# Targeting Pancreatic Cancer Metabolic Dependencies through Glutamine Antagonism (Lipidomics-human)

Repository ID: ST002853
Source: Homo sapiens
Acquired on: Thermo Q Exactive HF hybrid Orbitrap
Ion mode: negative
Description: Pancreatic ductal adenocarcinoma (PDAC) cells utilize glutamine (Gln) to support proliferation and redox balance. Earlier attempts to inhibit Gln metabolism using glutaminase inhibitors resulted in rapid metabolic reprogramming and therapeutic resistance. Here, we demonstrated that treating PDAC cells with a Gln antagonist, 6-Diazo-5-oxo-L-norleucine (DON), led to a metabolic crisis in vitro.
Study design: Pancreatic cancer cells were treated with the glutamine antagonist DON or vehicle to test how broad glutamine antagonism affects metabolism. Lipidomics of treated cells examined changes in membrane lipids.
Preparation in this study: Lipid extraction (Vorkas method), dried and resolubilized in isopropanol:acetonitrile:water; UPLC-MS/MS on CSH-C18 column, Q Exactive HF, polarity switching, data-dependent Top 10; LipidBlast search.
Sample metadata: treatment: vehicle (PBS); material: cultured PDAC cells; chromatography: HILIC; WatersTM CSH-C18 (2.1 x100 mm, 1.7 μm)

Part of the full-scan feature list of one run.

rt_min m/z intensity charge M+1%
3.33 136.0503 5.7e4 - -
3.33 485.9584 5.2e4 - -
3.33 121.4460 5.2e4 - -
3.33 130.0403 4.7e4 - -
3.33 189.0781 4.1e4 - -
3.33 118.0398 3.4e4 - -
3.33 485.7846 2.5e4 - -
3.33 121.5011 2.4e4 - -
3.33 111.0073 1.9e4 - -
3.35 77.7426 8.8e4 - -
3.35 77.7654 8.7e4 - -
3.35 112.7000 7.4e4 - -
3.35 113.2697 6.7e4 - -
3.35 77.7313 5.7e4 - -
3.35 121.5350 5.7e4 - -
3.35 169.0973 5.7e4 - -
3.35 77.7771 4.4e4 - -
3.35 229.9350 3.7e4 - -
3.35 91.0364 3.2e4 - -
3.35 77.7201 2.5e4 - -
3.35 121.4244 2.4e4 - -
3.35 486.1338 2.3e4 - -
3.35 80.0106 2.0e4 - -
3.35 77.7882 1.9e4 - -
3.38 121.4693 9.3e4 - -
3.38 121.5136 9.0e4 - -
3.38 135.0436 6.2e4 - -
3.38 121.4912 5.6e4 - -
3.38 77.7322 5.1e4 - -
3.38 132.8664 3.6e4 - -
3.41 77.7433 7.5e4 - -
3.41 77.7660 6.7e4 - -
3.41 135.0443 4.8e4 - -
3.41 156.9424 3.9e4 - -
3.41 94.9959 3.8e4 - -
3.41 135.9702 2.5e4 - -
3.41 77.7794 2.4e4 - -
3.41 238.1078 1.9e4 - -
3.41 98.0237 1.9e4 - -
3.43 121.4924 4.2e4 - -
3.43 485.9656 4.1e4 - -
3.43 156.9416 4.1e4 - -
3.43 121.5361 4.0e4 - -
3.43 121.4474 3.5e4 - -
3.43 196.0096 3.3e4 - -
3.43 77.7328 3.1e4 - -
3.43 167.0566 2.2e4 - -
3.43 136.0150 2.2e4 - -
3.43 486.1439 1.9e4 - -
3.45 121.4703 7.1e4 - -
3.45 151.0385 5.9e4 - -
3.45 213.0546 5.6e4 1 17
3.45 77.7666 4.9e4 - -
3.45 162.9585 3.4e4 - -
3.45 170.9953 3.2e4 - -
3.45 122.0342 2.9e4 - -
3.47 121.5146 6.5e4 - -
3.47 77.7437 5.6e4 - -
3.47 121.4488 2.9e4 - -
3.47 111.0079 2.7e4 - -
3.47 168.0486 2.0e4 - -
3.47 137.0227 2.0e4 - -
3.49 121.4702 6.6e4 - -
3.49 151.0394 5.8e4 - -
3.49 157.1227 4.2e4 - -
3.49 180.0329 3.8e4 - -
3.49 171.0116 2.4e4 - -
3.49 164.9774 1.9e4 - -
3.51 121.4708 4.2e4 - -
3.51 77.7441 3.4e4 - -
3.51 131.0698 1.9e4 - -
3.51 77.7333 1.8e4 - -
3.54 122.0315 8.6e4 - -
3.54 180.0322 4.0e4 - -
3.54 94.9915 2.6e4 - -
3.54 178.0534 2.0e4 - -
3.54 121.5368 1.9e4 - -
3.56 163.0617 6.8e4 - -
3.56 154.9466 4.4e4 - -
3.56 194.9048 2.6e4 - -
3.56 225.1597 1.9e4 - -
3.56 171.0108 1.8e4 - -
3.58 134.0351 2.7e4 - -
3.58 166.0140 1.8e4 - -
3.60 156.9420 5.1e4 - -
3.60 125.8986 3.9e4 - -
3.60 69.0051 3.7e4 - -
3.60 121.0048 3.4e4 - -
3.60 121.0529 2.4e4 - -
3.60 134.8643 1.8e4 - -
3.62 162.9592 5.7e4 - -
3.62 135.9696 3.4e4 - -
3.62 121.5155 3.0e4 - -
3.62 132.8669 2.7e4 - -
3.62 167.0571 2.2e4 - -
3.62 121.4727 2.0e4 - -
3.62 77.7447 1.9e4 - -
3.62 179.0110 1.8e4 - -
3.62 121.4935 1.8e4 - -
3.65 170.9961 4.0e4 - -
3.65 107.9328 3.8e4 - -
3.65 220.0638 2.8e4 - -
3.65 179.0102 2.5e4 - -
3.65 371.0581 1.9e4 - -
3.67 114.9350 6.8e4 - -
3.67 121.4711 3.0e4 - -
3.67 136.0509 2.6e4 - -
3.69 169.0974 6.8e4 - -
3.69 150.0667 2.5e4 - -
3.69 138.0657 2.3e4 - -
3.71 171.0667 9.1e4 1 8
3.71 106.0596 8.2e4 - -
3.71 186.0777 6.5e4 - -
3.71 148.0503 5.9e4 - -
3.71 107.0551 4.1e4 - -
3.71 144.0552 3.0e4 - -
3.71 162.0658 3.0e4 - -
3.71 172.0618 2.8e4 - -
3.73 166.9780 3.6e4 - -
3.73 121.4676 3.1e4 - -
3.76 121.4686 3.7e4 - -
3.82 114.9349 8.5e4 - -
3.82 91.0368 2.3e4 - -
3.85 106.0205 6.6e4 - -
3.85 94.9630 3.7e4 - -
3.85 91.0055 2.6e4 - -
3.85 143.1070 1.8e4 - -
3.89 114.9350 9.7e4 - -
3.89 154.9460 6.1e4 - -
3.89 194.9049 2.7e4 - -
3.91 172.0618 2.6e4 - -
3.94 188.0922 6.5e4 - -
3.94 162.9592 6.3e4 - -
3.94 115.0388 5.9e4 - -
3.94 166.9819 3.6e4 - -
3.94 146.0241 3.1e4 - -
3.94 108.0190 2.9e4 - -
3.94 354.0512 2.1e4 - -
3.96 156.9424 4.4e4 - -
3.96 125.8987 3.3e4 - -
3.96 94.9957 3.3e4 - -
3.98 106.0200 6.8e4 - -
3.98 148.0508 6.6e4 - -
3.98 132.8670 2.2e4 - -
4.01 121.4687 2.2e4 - -
4.01 77.7652 1.8e4 - -
4.03 152.0375 4.3e4 - -
4.03 189.0773 2.4e4 - -
4.05 177.0771 3.0e4 - -
4.05 77.7663 2.3e4 - -
4.05 204.1232 2.1e4 - -
4.05 121.4911 1.8e4 - -
4.08 81.0446 9.7e4 - -
4.08 136.0503 8.3e4 - -
4.08 148.0504 8.2e4 - -
4.08 159.0666 6.0e4 - -
4.08 150.0661 5.8e4 - -
4.08 147.0663 5.3e4 - -
4.08 134.0350 4.2e4 - -
4.08 175.0616 3.5e4 - -
4.08 108.0384 3.2e4 - -
4.08 190.0723 2.7e4 - -
4.08 149.0463 2.6e4 - -
4.08 121.5134 2.6e4 - -
4.08 121.4695 2.6e4 - -
4.08 68.0131 2.5e4 - -
4.08 107.0241 1.9e4 - -
4.10 94.9626 3.7e4 - -
4.10 188.9389 3.7e4 - -
4.10 170.9962 2.6e4 - -
4.10 138.0665 2.1e4 - -
4.12 190.0536 1.0e5 1 10
4.12 159.0661 4.1e4 - -
4.12 162.0666 2.5e4 - -
4.12 121.4919 1.8e4 - -
4.15 114.9351 8.4e4 - -
4.15 198.0775 3.2e4 - -
4.15 121.5144 2.3e4 - -
4.19 106.0203 8.8e4 - -
4.19 110.0347 8.3e4 - -
4.19 114.9349 6.3e4 - -
4.19 107.0151 3.9e4 - -
4.22 162.9593 5.6e4 - -
4.24 156.9422 4.1e4 - -
4.24 225.0884 2.3e4 - -
4.24 172.0622 2.3e4 - -
4.26 106.0598 8.1e4 - -
4.26 107.0553 3.9e4 - -
4.26 94.9960 3.6e4 - -
4.26 173.0815 1.9e4 - -
4.29 124.0504 3.7e4 - -
4.33 146.9647 1.0e5 - -
4.33 85.9984 6.6e4 - -
4.35 157.1222 2.9e4 - -
4.35 150.0012 2.8e4 - -
4.35 77.7661 1.9e4 - -
4.38 121.4701 2.1e4 - -
4.40 106.0592 6.6e4 - -
4.40 175.0616 2.9e4 - -
4.42 194.9052 3.6e4 - -
4.44 121.4707 2.0e4 - -
4.44 125.0342 2.0e4 - -
4.47 121.5148 2.1e4 - -
4.49 186.0777 9.6e4 - -
4.49 157.0509 9.5e4 - -
4.49 159.0667 6.2e4 - -
4.49 107.0156 4.0e4 - -
4.49 147.0668 3.9e4 - -
4.49 172.0620 3.8e4 - -
4.49 108.0384 3.0e4 - -
4.49 189.0771 3.0e4 - -
4.49 202.0723 2.6e4 - -
4.49 173.0825 2.4e4 - -
4.49 210.0774 2.1e4 - -
4.49 161.0463 2.0e4 - -
4.49 116.0239 1.9e4 - -
4.49 77.7437 1.8e4 - -
4.51 149.0453 2.3e4 - -
4.53 190.0727 2.7e4 - -
4.56 136.0504 7.2e4 - -
4.56 68.0131 3.4e4 - -
4.56 162.0665 3.0e4 - -
4.56 144.0558 2.7e4 - -
4.56 108.0553 2.4e4 - -
4.56 138.0666 1.8e4 - -
4.58 107.0553 3.5e4 - -
4.58 107.0242 1.8e4 - -
4.60 106.0595 7.7e4 - -
4.60 165.0774 3.5e4 - -
4.60 198.9533 2.3e4 - -
4.60 121.5157 2.2e4 - -
4.60 77.7445 1.9e4 - -
4.60 77.7672 1.9e4 - -
4.60 187.0615 1.9e4 - -
4.62 121.4717 2.3e4 - -
4.65 198.0775 2.7e4 - -
4.65 91.0056 1.8e4 - -
4.67 114.9351 6.4e4 - -
4.67 125.8985 3.0e4 - -
4.71 172.0622 2.8e4 - -
4.71 177.0771 2.7e4 - -
4.74 106.0597 7.6e4 - -
4.74 107.0549 3.5e4 - -
4.74 96.0553 3.0e4 - -
4.74 165.0775 2.8e4 - -
4.74 91.0366 1.9e4 - -
4.74 176.0381 1.8e4 - -
4.76 157.1225 3.2e4 - -
4.76 94.9631 3.0e4 - -
4.76 121.5136 2.1e4 - -
4.78 170.9961 2.6e4 - -
4.78 77.7665 1.9e4 - -
4.81 136.0504 7.3e4 - -
4.81 122.0347 5.5e4 - -
4.81 134.0346 4.2e4 - -
4.81 175.0618 3.3e4 - -
4.81 146.0718 2.4e4 - -
4.81 165.0778 2.0e4 - -
4.83 110.0347 8.9e4 - -
4.83 108.0192 2.7e4 - -
4.83 190.0727 2.6e4 - -
4.83 144.0552 2.3e4 - -
4.83 173.0828 2.2e4 - -
4.83 121.5160 2.2e4 - -
4.83 108.0385 2.2e4 - -
4.85 106.0201 6.8e4 - -
4.85 189.0778 2.5e4 - -
4.87 170.9960 2.9e4 - -
4.87 77.7679 2.0e4 - -
4.87 77.7452 1.8e4 - -
4.90 169.0973 5.0e4 - -
4.92 126.9036 3.7e4 - -
4.92 125.8990 3.3e4 - -
4.92 121.5174 2.1e4 - -
4.96 228.9310 6.1e4 - -
4.96 188.9386 5.2e4 - -
4.96 121.4724 2.1e4 - -
4.96 204.9122 2.0e4 - -
4.96 77.7680 1.8e4 - -
4.99 94.9631 3.4e4 - -
5.01 162.0668 2.2e4 - -
5.03 94.9626 4.1e4 - -
5.03 135.9697 3.5e4 - -
5.05 114.9351 6.3e4 - -
5.05 137.0343 4.9e4 - -
5.08 122.9663 4.9e4 - -
5.10 106.0594 6.3e4 - -
5.10 108.0191 2.0e4 - -
5.12 68.9946 5.2e4 - -
5.12 134.8643 3.0e4 - -
5.17 156.9423 6.8e4 - -
5.17 150.0548 3.7e4 - -
5.17 137.0348 2.9e4 - -
5.17 93.0444 1.8e4 - -
5.19 106.0207 5.6e4 - -
5.21 191.0821 3.8e4 - -
5.21 121.4729 2.1e4 - -
5.26 106.0200 8.0e4 - -
5.26 171.0666 7.1e4 1 6
5.26 148.0506 6.7e4 - -
5.26 136.0504 6.1e4 - -
5.26 159.0667 4.5e4 - -
5.26 172.0621 2.8e4 - -
5.26 68.0131 2.3e4 - -
5.26 202.0724 2.0e4 - -
5.26 77.7461 1.9e4 - -
5.26 107.0242 1.9e4 - -
5.28 121.5186 2.2e4 - -
5.30 94.9959 4.2e4 - -
5.30 132.8669 1.9e4 - -
5.33 165.9775 9.5e4 - -
5.33 114.9350 6.6e4 - -
5.33 191.0814 4.1e4 - -
5.33 121.5177 2.5e4 - -
5.33 121.4964 2.0e4 - -
5.33 189.0776 2.0e4 - -
5.33 77.7688 1.8e4 - -
5.35 157.0511 6.4e4 - -
5.35 124.0506 2.0e4 - -
5.38 94.9630 4.2e4 - -
5.38 157.1224 3.1e4 - -
5.38 121.4763 2.6e4 - -
5.38 167.0163 2.2e4 - -
5.38 91.0055 1.8e4 - -
5.40 77.7468 2.2e4 - -
5.40 134.8641 2.0e4 - -
5.42 339.9820 5.1e4 1 9
5.42 170.9960 3.7e4 - -
5.42 79.9562 3.6e4 - -
5.42 121.4741 3.0e4 - -
5.42 77.7689 2.6e4 - -
5.42 199.0755 2.5e4 - -
5.45 355.0239 6.8e4 - -
5.45 106.0592 6.0e4 - -
5.45 108.0186 3.0e4 - -
5.45 124.0503 2.6e4 - -
5.45 77.7463 1.8e4 - -
5.47 121.4749 2.7e4 - -
5.47 87.0439 2.3e4 - -
5.49 106.0598 6.9e4 - -
5.49 94.9963 4.4e4 - -
5.49 107.0552 3.2e4 - -
5.49 121.5195 2.7e4 - -
5.49 107.0155 2.7e4 - -
5.49 77.7473 2.6e4 - -
5.49 204.0654 2.4e4 - -
5.49 91.0368 2.0e4 - -
5.51 156.9422 6.4e4 - -
5.51 79.9557 4.5e4 - -
5.51 206.0095 4.4e4 - -
5.51 108.0192 2.8e4 - -
5.51 175.0620 2.5e4 - -
5.51 77.7485 2.3e4 - -
5.51 311.9736 2.3e4 - -
5.51 77.7712 2.2e4 - -
5.51 94.9914 1.8e4 - -
5.54 252.0869 7.3e4 - -
5.54 107.9328 3.2e4 - -
5.54 121.4766 2.7e4 - -
5.54 77.7701 2.7e4 - -
5.54 167.0169 2.4e4 - -
5.56 121.4985 2.1e4 - -
5.56 198.0774 1.9e4 - -
5.58 107.0548 2.1e4 - -
5.58 77.7697 1.9e4 - -
5.60 112.9843 9.1e4 - -
5.63 106.0198 5.7e4 - -
5.63 125.8988 4.2e4 - -
5.63 110.0348 3.8e4 - -
5.63 107.0148 2.5e4 - -
5.63 190.0731 1.9e4 - -
5.65 106.0598 5.7e4 - -
5.65 171.0668 5.1e4 - -
5.65 186.0778 3.8e4 - -
5.65 177.0778 2.3e4 - -
5.65 77.7700 2.1e4 - -
5.65 114.0546 1.9e4 - -
5.67 77.7473 2.3e4 - -
5.69 134.0183 5.9e4 - -
5.69 134.8641 1.8e4 - -
5.72 77.7479 2.1e4 - -
5.72 162.0215 2.0e4 - -
5.72 196.0393 1.7e4 - -
5.74 121.5205 2.5e4 - -
5.74 196.0402 2.5e4 - -
5.74 201.0871 2.2e4 - -
5.74 213.0892 1.9e4 - -
5.76 134.0743 9.0e4 - -
5.76 114.9351 7.7e4 - -
5.76 94.9964 4.7e4 - -
5.78 107.9328 3.3e4 - -
5.78 220.0387 2.8e4 - -
5.78 201.0880 2.1e4 - -
5.78 198.9540 2.0e4 - -
5.80 329.0842 5.6e4 - -
5.80 114.0551 2.1e4 - -
5.82 163.0617 3.6e4 - -
5.82 135.0436 2.6e4 - -
5.85 87.0075 7.5e4 - -
5.85 170.9961 4.3e4 - -
